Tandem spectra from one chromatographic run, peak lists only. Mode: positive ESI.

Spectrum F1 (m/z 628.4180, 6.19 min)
72.094;93 / 80.057;119 / 212.082;67 / 221.144;72 / 304.119;78 / 322.176;116 / 339.178;64 / 409.287;67 / 419.224;61 / 450.333;75 / 584.882;67 / 625.440;75 / 625.919;87 / 628.414;999

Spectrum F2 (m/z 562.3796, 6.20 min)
95.085;480 / 111.082;999 / 123.043;500 / 133.081;639 / 135.118;559 / 138.143;699 / 139.126;799 / 155.140;380 / 162.075;579 / 163.148;480 / 164.167;699 / 182.161;459 / 191.182;559 / 199.160;819 / 216.102;419 / 288.204;839 / 289.157;419 / 426.301;400 / 427.302;500 / 439.403;480 / 469.994;439 / 471.321;419 / 473.385;739 / 559.386;579 / 559.846;579 / 560.363;739

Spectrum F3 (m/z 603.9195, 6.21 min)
130.156;456 / 145.021;456 / 157.083;717 / 188.101;825 / 199.088;760 / 219.186;456 / 222.140;695 / 240.113;999 / 280.049;630 / 364.241;456 / 389.028;521 / 389.418;456 / 390.248;956 / 406.185;565 / 447.173;500 / 483.311;825 / 493.198;500 / 508.288;608 / 581.249;565 / 601.367;673

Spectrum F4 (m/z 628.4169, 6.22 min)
89.062;30 / 119.004;15 / 133.081;28 / 144.079;22 / 177.112;14 / 188.101;26 / 220.936;16 / 289.171;17 / 303.120;18 / 304.264;17 / 314.217;23 / 318.878;23 / 331.183;15 / 333.206;18 / 343.240;38 / 357.232;20 / 377.226;20 / 462.315;22 / 463.261;20 / 467.441;15 / 472.402;24 / 485.332;22 / 499.247;24 / 529.413;17 / 562.426;23 / 584.374;24 / 624.756;16 / 625.412;49 / 625.616;22 / 625.886;25 / 628.409;999

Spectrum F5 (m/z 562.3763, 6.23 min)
86.097;24 / 161.127;43 / 175.057;35 / 181.147;32 / 182.144;22 / 199.169;37 / 226.120;22 / 283.184;29 / 286.195;34 / 289.006;24 / 289.168;30 / 290.166;29 / 297.025;32 / 305.221;31 / 377.231;32 / 399.278;29 / 436.229;32 / 441.330;31 / 471.363;29 / 478.210;27 / 501.343;23 / 503.172;28 / 529.398;24 / 537.835;27 / 559.376;65 / 560.413;29 / 562.371;999

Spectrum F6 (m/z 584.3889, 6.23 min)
102.096;61 / 123.114;40 / 133.081;32 / 163.140;44 / 166.092;67 / 167.021;26 / 177.112;31 / 233.142;27 / 239.185;45 / 279.208;42 / 284.257;33 / 311.296;101 / 328.337;38 / 333.183;26 / 336.192;33 / 357.196;32 / 368.352;128 / 369.355;52 / 379.172;26 / 385.225;69 / 398.069;29 / 419.219;33 / 437.312;70 / 458.308;37 / 459.551;35 / 480.457;31 / 541.359;46 / 580.313;27 / 581.296;41 / 581.419;45 / 582.453;24 / 584.380;999

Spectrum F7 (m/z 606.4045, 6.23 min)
73.066;41 / 84.087;31 / 89.059;44 / 112.119;29 / 131.074;30 / 144.079;41 / 166.092;56 / 177.112;34 / 212.166;38 / 245.077;52 / 249.819;40 / 261.137;31 / 333.195;33 / 350.374;27 / 351.138;33 / 357.148;34 / 397.294;40 / 414.258;34 / 422.245;37 / 463.316;27 / 485.372;37 / 485.753;64 / 499.361;34 / 540.173;48 / 548.844;29 / 562.366;29 / 593.453;52 / 603.207;18 / 603.409;22 / 606.397;999

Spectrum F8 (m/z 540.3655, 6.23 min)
111.076;105 / 211.086;82 / 228.976;84 / 250.939;63 / 257.197;100 / 333.195;87 / 336.051;60 / 383.266;71 / 395.479;97 / 408.128;58 / 422.258;58 / 428.212;79 / 485.346;82 / 497.276;92 / 498.219;50 / 537.339;160 / 538.370;76 / 540.362;999

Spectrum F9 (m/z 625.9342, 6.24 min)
95.085;563 / 144.071;999 / 175.175;512 / 219.168;589 / 233.083;794 / 244.169;538 / 257.085;538 / 283.173;897 / 287.188;717 / 289.190;897 / 290.155;589 / 347.196;922 / 375.186;487 / 396.138;692 / 421.234;717 / 463.714;666 / 467.055;538 / 585.360;512 / 623.485;743

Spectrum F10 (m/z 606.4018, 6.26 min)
89.062;23 / 97.096;29 / 137.007;25 / 144.079;30 / 177.112;31 / 218.093;24 / 219.092;37 / 221.142;18 / 230.754;21 / 232.111;28 / 251.080;26 / 258.149;21 / 271.140;13 / 283.173;28 / 290.275;18 / 303.120;21 / 307.262;24 / 309.187;20 / 315.189;17 / 333.195;19 / 355.271;24 / 377.201;41 / 407.206;53 / 452.337;23 / 472.748;22 / 526.410;18 / 529.383;20 / 546.279;20 / 548.874;16 / 581.234;15 / 594.214;24 / 603.396;47 / 604.429;28 / 606.399;999

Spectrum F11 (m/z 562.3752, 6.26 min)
85.885;36 / 95.085;43 / 144.079;34 / 153.130;43 / 163.145;85 / 166.092;52 / 171.149;56 / 177.078;42 / 183.160;70 / 195.115;38 / 199.166;92 / 200.178;47 / 209.196;40 / 239.156;47 / 261.137;63 / 275.154;63 / 285.128;49 / 286.173;54 / 331.173;38 / 353.315;36 / 373.238;40 / 377.201;70 / 445.867;72 / 451.335;36 / 470.188;42 / 500.416;38 / 525.270;36 / 559.415;36 / 559.856;52 / 560.282;58 / 560.384;51 / 560.568;36 / 562.372;999

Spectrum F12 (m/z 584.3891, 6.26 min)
85.048;20 / 102.096;30 / 123.114;24 / 127.041;24 / 133.089;29 / 144.079;23 / 166.087;45 / 169.046;27 / 187.062;35 / 211.128;37 / 239.171;20 / 243.125;30 / 260.173;30 / 289.179;23 / 303.147;29 / 311.376;25 / 324.147;23 / 339.225;21 / 362.905;27 / 365.130;21 / 368.352;101 / 369.372;30 / 374.791;30 / 377.226;27 / 385.220;22 / 394.465;33 / 395.208;28 / 437.317;40 / 457.312;23 / 523.854;24 / 537.347;29 / 580.175;31 / 581.374;24 / 581.888;24 / 582.377;32 / 584.383;999

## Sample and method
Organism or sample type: Pseudomonas aeruginosa
Acquired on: microTOF LC
Genotype: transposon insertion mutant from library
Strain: PA14
Extract: ethyl acetate/methanol
Project: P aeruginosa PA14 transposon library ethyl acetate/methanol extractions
